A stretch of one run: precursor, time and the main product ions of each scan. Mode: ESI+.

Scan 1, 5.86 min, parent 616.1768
498.1501	1
543.1467	1
555.1678	2
556.1707	1
557.1638	36
558.1668	13
559.1682	2
614.1830	7
616.1772	100

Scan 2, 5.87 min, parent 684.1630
498.1459	8
521.1391	49
522.1394	17
523.1465	7
539.1547	6
540.1505	6
551.1838	5
579.1442	9
594.1702	55
595.1724	20
612.1780	12
613.1833	5
616.1824	6
626.1625	6
638.1531	5
654.1651	11
655.1766	5
656.1670	100
657.1683	50
658.1686	9
680.4667	21
681.4626	13

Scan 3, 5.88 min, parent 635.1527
557.1589	8
558.1899	6
573.1636	8
614.1876	11
616.1774	100
617.1794	44
618.1799	7
632.1747	14
633.1827	15

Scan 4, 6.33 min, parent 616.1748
331.9563	2
477.9769	3
490.3178	2
540.0037	7
555.1729	3
557.1620	25
558.0156	4
558.1636	10
559.1595	2
572.1512	3
614.1729	6
616.1761	100

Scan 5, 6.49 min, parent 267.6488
86.0976	16
104.1070	60
112.9910	16
118.9192	7
124.9990	25
131.0009	28
136.9318	25
139.0295	7
149.0131	20
154.9426	22
162.9468	14
167.0238	10
172.9523	31
180.9551	8
184.0718	100
190.9627	30
198.9672	21
199.9730	8
210.9672	13
216.9791	50
217.9845	10
228.9800	15

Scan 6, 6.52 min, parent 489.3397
240.9201	2
269.2528	2
368.8881	2
383.1559	5
401.1689	11
419.1777	29
420.1832	5
421.1735	2
422.1770	2
423.1718	2
428.8524	6
437.1873	25
438.1903	3
446.8636	3
447.8645	2
448.8573	2
489.3409	100

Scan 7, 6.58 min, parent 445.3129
184.0729	2
262.9189	4
383.1581	2
401.1609	4
419.1790	12
437.1878	16
438.1924	3
445.3127	100

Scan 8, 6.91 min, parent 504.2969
102.0913	9
103.0956	1
142.0815	2
146.9718	1
206.0708	2
222.0369	2
283.2629	100
284.2661	17
285.2738	2
329.8835	1
380.3144	5
381.3180	2
433.1888	2
451.1974	1
504.2967	25

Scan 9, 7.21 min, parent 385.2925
86.0981	7
124.9994	5
163.0140	8
198.9738	4
216.9785	4
243.0619	4
283.2623	32
284.2689	12
285.1704	4
303.1850	9
311.1928	4
314.8781	4
337.2055	18
338.2008	4
355.2149	13
385.2916	100

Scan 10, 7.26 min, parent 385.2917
86.0990	9
104.1056	7
124.9992	4
163.0167	4
184.0726	5
242.0599	5
283.2674	5
284.2623	4
303.1834	10
311.1896	4
314.8786	5
324.3211	4
332.8934	4
337.2060	25
338.2078	8
355.2164	8
372.2866	5
385.2914	100

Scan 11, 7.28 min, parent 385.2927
104.1078	6
124.9958	4
163.0143	13
184.0719	8
216.9785	4
242.0565	4
283.2607	8
303.1844	5
324.3262	5
337.2026	24
338.2067	9
355.2195	5
385.2938	100

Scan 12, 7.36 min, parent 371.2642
86.0964	23
104.1051	17
136.9305	17
154.9435	17
162.9469	30
172.9491	13
180.9568	43
181.9623	7
184.0720	19
190.9601	13
198.9668	57
216.9769	100
240.0292	8
253.1452	8
258.0403	42
261.1562	10
264.2672	91
265.2657	15
276.0541	8
362.2609	33
362.7590	13
371.2664	29

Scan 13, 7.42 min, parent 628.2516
184.0728	11
311.2935	100
312.2972	26
341.2374	13
359.2475	20
424.3111	10
440.3459	5
504.2681	60
505.2715	17
506.2662	5
522.2723	13
523.2797	7
532.3302	19
548.2904	5
625.0370	15
628.2547	17

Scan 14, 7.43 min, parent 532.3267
102.0939	15
104.1068	7
184.0703	5
311.2943	100
312.2975	31
313.3006	5
371.2622	5
408.3460	11
449.1828	5
532.3259	41

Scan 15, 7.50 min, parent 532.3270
102.0916	10
142.0838	2
222.0415	1
311.2944	100
312.2971	27
313.3004	2
331.2160	1
408.3435	7
409.3461	2
532.3284	31

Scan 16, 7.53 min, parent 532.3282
102.0912	13
142.0839	3
144.0633	2
146.9724	2
188.0589	2
206.0680	6
222.0388	3
286.0238	2
311.2937	100
312.2964	23
313.2975	3
331.2196	2
380.2694	2
408.3462	9
409.3450	2
532.3282	33

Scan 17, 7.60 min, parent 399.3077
86.0958	3
125.0011	5
163.0134	7
172.9515	2
175.0168	3
184.0746	4
198.9698	4
216.9781	5
217.1040	2
258.0405	2
264.2651	3
311.1904	9
311.2946	4
319.1943	2
329.2024	3
330.2053	2
337.2048	18
338.2049	4
339.2207	2
355.2111	3
369.2083	2
399.3087	100

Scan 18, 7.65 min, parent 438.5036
172.9493	2
184.0729	2
228.9847	1
242.2777	2
246.9933	1
337.2013	2
438.5021	100

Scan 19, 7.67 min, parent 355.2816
86.0976	7
98.9833	5
125.0009	17
184.0725	70
185.0774	10
186.0789	5
264.2667	36
265.2728	28
303.1852	10
335.1881	9
355.2832	100

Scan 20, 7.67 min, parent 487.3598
86.0979	2
184.0743	7
198.9707	5
216.9773	6
240.0316	2
258.0381	3
264.2695	9
317.1800	2
362.2636	14
362.7646	5
371.2667	18
371.7660	7
380.2663	5
380.7740	4
487.3603	100

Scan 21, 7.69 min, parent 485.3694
86.0975	17
180.9566	15
184.0733	46
185.0783	11
198.9673	18
216.9785	32
240.0341	8
252.1518	6
258.0395	23
261.1531	11
264.2678	38
362.2594	38
362.7576	27
363.2601	9
371.2635	100
371.7655	36
372.7589	8
380.2667	44
380.7668	14
418.2040	11
436.2115	10
476.3170	7

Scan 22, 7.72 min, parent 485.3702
162.9450	13
180.9558	14
184.0729	100
198.9673	21
216.9816	27
248.1453	12
258.0421	20
264.2693	54
265.2650	14
362.2587	67
362.7640	32
363.2667	12
371.2646	100
371.7677	60
371.9019	11
380.2708	46
380.7710	27
436.2162	11
477.2814	10

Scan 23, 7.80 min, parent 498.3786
104.1087	5
180.9564	8
184.0724	14
198.9675	13
216.9784	18
240.0301	6
248.1451	7
253.1452	7
258.0396	14
261.1584	4
264.2688	33
265.2716	6
362.2592	65
362.7613	27
363.2643	7
371.2642	100
371.7678	49
372.2658	9
380.2692	30
380.7728	25
436.2100	7
441.2171	5

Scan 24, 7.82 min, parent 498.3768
104.1061	13
162.9486	8
180.9570	9
184.0739	17
198.9673	16
216.9798	15
239.1428	7
240.0306	5
258.0409	22
264.2674	37
265.2691	7
362.2612	66
362.7636	27
363.2640	9
371.2657	100
371.7654	42
372.2684	12
373.2674	6
380.2700	36
380.7694	20
418.1992	6
436.2181	7

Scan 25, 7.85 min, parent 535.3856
93.0695	5
104.1054	5
162.9429	5
180.9570	7
184.0734	7
198.9658	8
216.9771	9
248.1469	5
253.1431	5
258.0401	14
264.2673	19
265.2743	5
362.2593	47
362.7632	20
371.2643	100
371.7680	43
372.2695	9
380.2715	30
380.7703	12
381.2731	6
436.2141	10
478.3320	5

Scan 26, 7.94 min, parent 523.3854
180.9557	7
184.0723	10
198.9676	10
216.9776	17
240.0316	5
248.1463	11
253.1436	6
258.0414	17
264.2672	28
265.2702	7
276.0515	6
311.2944	13
362.2604	46
362.7608	27
363.2634	7
371.2657	100
371.7658	60
372.2704	13
380.2707	34
380.7692	22
381.2692	7
418.2021	5

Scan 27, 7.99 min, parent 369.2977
86.0994	6
104.1071	5
136.9283	6
154.9403	6
162.9436	6
180.9557	18
184.0715	11
190.9625	5
198.9659	37
216.9805	36
234.9890	5
240.0319	6
258.0408	18
264.2683	32
265.2731	6
337.2046	13
362.2584	14
362.7541	7
369.2957	100

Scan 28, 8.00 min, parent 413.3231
172.9502	4
180.9565	14
184.0712	9
198.9671	15
216.9771	19
248.1435	5
258.0396	14
264.2684	30
265.2719	6
311.2942	58
312.2967	12
319.1954	4
337.2054	12
362.2600	27
362.7588	15
363.2636	5
371.2651	45
371.7652	20
372.2635	7
380.2678	9
380.7741	6
413.3227	100

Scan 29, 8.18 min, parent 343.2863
86.0976	5
124.9994	23
184.0728	100
185.0778	15
264.2656	62
265.2702	8

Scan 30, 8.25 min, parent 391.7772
104.1061	17
136.9303	17
154.9415	13
162.9455	27
172.9494	14
180.9561	45
184.0727	30
190.9601	22
198.9666	75
216.9767	100
240.0310	23
248.1463	16
253.1431	19
258.0408	42
264.2675	98
265.2718	15
276.0544	13
362.2597	84
362.7621	28
371.2639	94
371.7677	40
380.2719	19

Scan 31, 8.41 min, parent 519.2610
104.1061	5
107.0853	3
180.9534	5
184.0738	5
185.0748	4
198.9662	8
216.9797	8
253.1406	4
258.0414	17
264.2660	18
330.2393	4
362.2605	45
362.7617	19
363.2651	4
371.2649	100
371.7652	42
372.2708	12
380.2686	32
380.7732	22
389.2762	4
516.3995	13
519.2626	90

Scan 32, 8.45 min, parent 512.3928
104.1062	9
180.9534	5
184.0710	14
198.9659	13
216.9786	11
240.0318	7
258.0419	15
261.1576	7
264.2658	23
265.2667	7
362.2596	53
362.7617	25
363.2575	5
371.2645	100
371.7665	48
372.2676	14
380.2682	44
380.7728	14
381.2738	9
389.2731	6
389.7774	5
436.2171	7

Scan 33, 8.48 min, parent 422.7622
86.0960	12
97.1027	3
124.9991	14
163.0149	15
181.0258	5
184.0723	9
193.0410	4
209.0493	3
240.9178	7
313.1982	3
322.2267	3
331.2187	11
332.2165	4
337.2057	3
343.1930	6
360.8495	3
367.1942	100
368.1977	24
369.2000	5
371.1912	3
385.1984	9
419.2592	7

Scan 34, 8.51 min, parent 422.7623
86.0974	14
124.9981	12
163.0164	22
181.0245	5
209.0451	4
216.9778	7
222.9072	4
227.0613	3
240.9149	12
283.2589	3
308.9002	3
313.2035	4
331.2146	9
332.2201	5
343.1916	5
344.2033	3
367.0975	4
367.1944	100
368.1966	25
385.1996	7
419.2593	10
421.2318	5

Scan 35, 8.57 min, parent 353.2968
86.0978	13
124.9998	19
184.0719	100
185.0763	5
264.2696	33
265.2753	17

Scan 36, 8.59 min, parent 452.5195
367.2012	3
452.5184	100

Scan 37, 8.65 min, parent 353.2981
98.9839	4
124.9995	11
184.0726	100
185.0740	4
264.2670	18
265.2714	10

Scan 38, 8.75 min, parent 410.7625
86.0968	15
125.0007	16
163.0152	21
166.0611	5
181.0251	9
184.0712	13
198.9667	5
216.9774	6
229.0717	4
283.2653	3
313.2087	6
314.2058	3
331.2162	12
337.2066	14
343.1948	100
344.1989	25
345.2050	4
347.1929	5
361.2049	47
362.2063	11
371.2657	5
379.2144	4

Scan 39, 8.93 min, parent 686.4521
184.0736	11
186.1241	3
283.2615	5
311.2944	6
312.3013	4
563.3773	4
686.4503	100

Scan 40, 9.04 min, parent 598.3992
255.2325	6
283.2635	5
284.2638	5
598.3972	100

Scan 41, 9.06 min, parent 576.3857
343.1926	5
478.3271	6
537.3107	36
538.3120	6
576.3873	100

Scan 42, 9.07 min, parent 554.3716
343.1954	5
361.1996	4
362.2159	3
478.3311	5
479.3304	3
551.3258	10
552.3260	8
554.3729	100

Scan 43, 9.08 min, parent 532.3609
184.0719	4
361.2085	3
478.3329	5
530.3421	5
532.3596	100

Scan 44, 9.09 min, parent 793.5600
86.0966	5
146.9812	17
184.0725	100
185.0747	6
354.2786	3
571.4706	3
621.4879	9
622.4864	3
647.5010	4
649.5128	3
651.5346	48
652.5385	21
653.5447	6
695.4612	3
728.5214	8
745.4791	7
746.4811	5
754.5370	9
780.5536	4
782.5660	4
790.5699	4
791.5723	3

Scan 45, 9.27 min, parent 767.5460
86.0975	7
146.9813	54
164.9917	6
184.0729	100
185.0748	8
549.4865	10
571.4687	14
572.4730	5
575.5040	10
597.4872	15
598.4909	9
627.5349	35
628.5386	17
629.5389	4
695.4599	16
696.4585	6
721.4778	20
722.4816	7
754.5383	28
755.5461	8
756.5412	4
758.5732	4

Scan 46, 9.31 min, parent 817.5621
86.0969	13
146.9813	50
164.0084	12
184.0721	100
597.4805	10
621.4853	9
647.5022	9
673.5191	15
674.5220	11
695.4618	9
721.4797	10
745.4798	8
754.5417	15
755.5070	17
756.4980	11
771.5013	12
780.5522	22
781.5571	14
804.5508	18
805.5521	8
814.5690	14
815.5375	13

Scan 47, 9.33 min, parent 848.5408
86.0974	5
146.9814	28
162.9544	2
184.0717	6
575.5005	8
576.5082	3
577.5172	2
597.4851	16
598.4848	7
721.3829	2
721.4791	30
722.4848	16
723.4867	5
780.5524	100
781.5530	46
782.4930	2
782.5599	10
783.5466	2
787.4688	2
845.5300	2
846.5439	2
848.5295	2

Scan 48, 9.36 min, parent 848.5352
86.0959	4
146.9821	24
184.0742	4
575.5018	9
576.5036	3
577.5103	2
597.4846	20
598.4903	6
599.4987	1
721.4055	2
721.4791	39
722.4809	16
723.4838	6
780.5506	100
781.5563	44
782.5622	11
789.4966	2
790.5120	1
846.5405	2
848.5454	2

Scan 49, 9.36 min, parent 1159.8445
86.0967	4
146.9812	21
184.0727	31
575.5033	4
597.4840	13
598.4866	4
695.4641	4
721.4771	29
722.4850	9
745.4801	3
754.5377	15
755.5410	6
758.5715	7
759.5737	3
780.5523	100
781.5583	42
782.5647	13
783.5719	3
804.5544	10
805.5577	5
806.5725	5
830.5728	4

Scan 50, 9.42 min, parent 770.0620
86.0969	5
146.9810	26
184.0725	100
185.0764	10
341.3060	4
549.4844	2
550.4884	3
571.4727	7
575.4995	5
597.4851	9
598.4845	3
627.5362	23
628.5354	9
695.4666	5
696.4672	4
721.4757	10
722.4803	5
754.5359	12
755.5416	6
758.5695	4
759.5733	2
767.5859	3

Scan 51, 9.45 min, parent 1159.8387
86.0966	6
146.9810	16
184.0726	36
575.5061	4
597.4862	14
598.4904	5
721.4767	29
722.4813	11
723.4841	4
747.4874	3
754.5353	8
755.5391	4
758.5691	10
759.5739	5
780.5521	100
781.5537	47
782.5558	12
783.5641	3
784.5814	5
804.5541	4
806.5691	7
807.5725	4

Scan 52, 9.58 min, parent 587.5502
587.5494	100

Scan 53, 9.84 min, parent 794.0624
120.9666	8
146.9813	72
164.0081	9
164.9918	8
184.0725	100
575.5054	15
597.4888	29
598.4895	10
601.5181	14
623.5056	27
624.5052	9
649.5185	10
650.5157	9
653.5549	9
721.4771	30
722.4824	10
747.4882	36
748.4953	16
780.5518	59
781.5567	24
790.5445	12
791.5331	7

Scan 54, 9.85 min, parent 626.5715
226.9535	4
241.2190	10
255.2322	65
256.2301	11
269.2142	8
269.2477	100
270.2502	26
283.2230	5
283.2632	100
284.2664	20
297.2786	44
298.2819	6
394.9761	5
414.9760	5
541.0108	13
559.0180	5
623.0316	84
624.0298	43
624.4090	5
625.0382	7
626.5718	66

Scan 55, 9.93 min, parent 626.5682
216.9226	5
226.9529	9
241.2203	6
255.2322	55
256.2377	9
269.2470	80
270.2498	14
283.2630	100
284.2647	25
297.2789	39
298.2831	8
311.2940	6
351.9604	4
476.0009	4
478.9951	6
541.0074	12
623.0312	88
624.0381	45
625.0329	6
626.5721	64

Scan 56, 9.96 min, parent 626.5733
158.9629	6
216.9235	6
226.9483	5
255.2312	58
256.2441	5
269.2473	89
270.2507	14
283.2627	100
284.2654	26
297.2791	54
298.2802	11
311.2960	11
331.9458	7
477.0047	7
539.9985	5
541.0035	11
542.0216	6
623.0309	95
624.0286	49
625.0516	6
626.5734	89

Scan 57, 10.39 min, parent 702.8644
90.9745	10
158.9633	19
184.0723	8
226.9504	100
228.9569	5
265.9619	7
294.9384	8
362.9264	16
430.9113	12
699.4933	6
699.9995	5

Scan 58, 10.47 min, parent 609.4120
129.9871	9
158.9634	9
226.9497	8
255.2319	99
256.2319	10
265.9593	8
283.2641	100
284.2693	12
311.2905	5
609.4143	68

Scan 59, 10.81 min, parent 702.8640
90.9782	8
158.9630	17
226.9511	100
227.9524	4
265.9638	6
294.9380	8
339.2886	4
362.9255	17
430.9083	4
677.4651	2

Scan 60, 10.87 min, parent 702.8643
90.9781	5
129.9880	2
158.9635	19
184.0716	2
226.9509	100
227.9541	5
265.9625	4
294.9361	3
339.2940	3
362.9257	14
430.9123	4

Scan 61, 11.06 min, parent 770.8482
90.9763	4
158.9627	20
184.0731	12
226.9507	100
227.9545	4
265.9616	7
294.9370	7
362.9255	20
430.9130	15
768.5864	3

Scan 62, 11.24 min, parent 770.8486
90.9759	4
158.9627	23
184.0702	5
226.9510	100
227.9514	7
265.9629	4
294.9375	7
362.9240	29
430.9108	9
767.2091	2

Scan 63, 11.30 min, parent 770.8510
90.9771	2
146.9827	2
158.9645	13
184.0733	12
226.9038	2
226.9508	100
227.9559	5
265.9617	3
294.9380	6
362.9269	25
363.9265	2
430.9120	19
498.9061	2

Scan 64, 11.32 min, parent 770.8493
90.9758	5
158.9643	16
184.0708	7
226.9502	100
227.9583	3
228.9532	3
265.9605	8
294.9386	6
362.9260	21
363.9326	2
430.9138	15
498.8985	4
768.5510	2

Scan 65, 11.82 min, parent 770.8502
90.9776	5
129.9875	2
158.9640	18
226.9506	100
227.9548	4
228.9575	2
265.9613	3
294.9380	10
362.8808	2
362.9277	21
430.9157	14

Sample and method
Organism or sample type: Mus musculus
Acquired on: impact
Preparation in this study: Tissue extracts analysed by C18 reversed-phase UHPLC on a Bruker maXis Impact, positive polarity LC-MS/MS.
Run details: method: C18 RP-UHPLC positive maXis Impact; material: cervix
Repository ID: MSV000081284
